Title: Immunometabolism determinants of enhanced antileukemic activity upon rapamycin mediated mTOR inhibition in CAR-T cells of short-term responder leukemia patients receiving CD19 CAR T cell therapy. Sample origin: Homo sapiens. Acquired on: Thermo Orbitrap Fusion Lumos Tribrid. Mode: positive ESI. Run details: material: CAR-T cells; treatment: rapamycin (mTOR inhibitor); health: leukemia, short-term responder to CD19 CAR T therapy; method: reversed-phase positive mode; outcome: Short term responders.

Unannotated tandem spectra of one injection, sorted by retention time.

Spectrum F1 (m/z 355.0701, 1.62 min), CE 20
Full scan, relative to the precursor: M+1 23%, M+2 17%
{"peaks": [[69.0776, 4], [73.0465, 87], [74.0461, 13], [74.0499, 9], [75.0435, 5], [77.0326, 4], [91.0570, 100], [92.0566, 15], [92.0603, 11], [126.1357, 5], [147.9790, 4], [269.9779, 7], [285.0094, 23], [286.0098, 46], [287.0074, 13]]}

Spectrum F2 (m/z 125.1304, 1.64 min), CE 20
{"peaks": [[47.9651, 60], [68.9035, 63], [89.9402, 100], [125.1301, 61]]}

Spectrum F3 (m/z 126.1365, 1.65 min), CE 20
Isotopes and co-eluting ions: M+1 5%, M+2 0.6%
{"peaks": [[41.9565, 2], [60.0743, 3], [61.0917, 8], [62.0885, 5], [72.8878, 2], [84.9595, 10], [89.9396, 20], [107.9503, 5], [119.1366, 3], [126.1362, 100]]}

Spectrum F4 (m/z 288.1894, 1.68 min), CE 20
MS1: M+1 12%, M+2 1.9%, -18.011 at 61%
{"peaks": [[126.1363, 18], [127.1397, 15], [138.1363, 15], [139.1397, 16], [225.1765, 17], [243.1870, 10], [253.1713, 27], [271.1819, 100]]}

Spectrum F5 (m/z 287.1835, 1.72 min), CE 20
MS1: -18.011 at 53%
{"peaks": [[126.1361, 27], [138.1361, 33], [224.1731, 19], [242.1839, 8], [252.1677, 25], [269.1720, 12], [270.1785, 100]]}

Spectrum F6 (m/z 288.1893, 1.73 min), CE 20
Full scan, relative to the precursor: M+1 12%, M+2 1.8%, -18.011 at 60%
{"peaks": [[138.1363, 41], [151.1297, 37], [272.1830, 100], [278.2885, 33]]}

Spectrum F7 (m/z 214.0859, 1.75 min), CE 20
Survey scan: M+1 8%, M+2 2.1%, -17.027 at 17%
{"peaks": [[112.0137, 8], [113.0199, 5], [130.0242, 6], [131.0306, 54], [132.0368, 100], [133.0431, 40], [141.0151, 5], [142.0212, 19], [150.0475, 8], [151.0538, 45], [160.0318, 40], [179.0487, 22]]}

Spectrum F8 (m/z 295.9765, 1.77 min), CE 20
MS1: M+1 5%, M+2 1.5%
{"peaks": [[87.9906, 12], [106.0011, 22], [133.9627, 6], [149.9909, 36], [151.9732, 10], [152.0067, 14], [161.9825, 7], [161.9909, 13], [170.0169, 9], [177.9860, 12], [180.0013, 11], [195.9964, 6], [203.9682, 6], [204.9744, 16], [205.9807, 75], [222.9848, 13], [223.9914, 100], [277.9657, 5]]}

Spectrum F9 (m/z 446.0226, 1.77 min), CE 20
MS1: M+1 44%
{"peaks": [[205.9808, 64], [222.0428, 6], [223.9915, 100], [224.9949, 5], [312.0378, 8], [313.0451, 5], [356.0273, 10], [402.0328, 15]]}

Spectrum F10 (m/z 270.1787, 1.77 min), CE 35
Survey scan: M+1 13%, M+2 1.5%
{"peaks": [[85.0283, 37], [91.0475, 36], [97.0283, 39], [98.0315, 34], [110.1415, 48], [112.0393, 28], [123.1449, 33], [129.0159, 40], [135.1447, 39], [138.1364, 34], [139.1396, 46], [146.0408, 29], [147.0264, 43], [152.9676, 28], [161.0679, 36], [207.1655, 75], [225.1764, 100], [253.1717, 41]]}

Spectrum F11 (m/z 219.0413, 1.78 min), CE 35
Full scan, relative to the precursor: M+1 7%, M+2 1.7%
{"peaks": [[53.1846, 22], [57.6430, 18], [61.0766, 16], [78.5719, 18], [83.3614, 18], [86.6308, 17], [118.4571, 19], [128.5527, 18], [149.5943, 30], [149.6027, 66], [149.6130, 100], [149.6227, 66], [149.6317, 36], [149.6408, 17], [149.6506, 21], [156.8864, 17], [211.3407, 17]]}

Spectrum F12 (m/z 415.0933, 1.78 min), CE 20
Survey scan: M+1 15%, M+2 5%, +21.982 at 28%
{"peaks": [[219.0411, 100], [220.0446, 4]]}
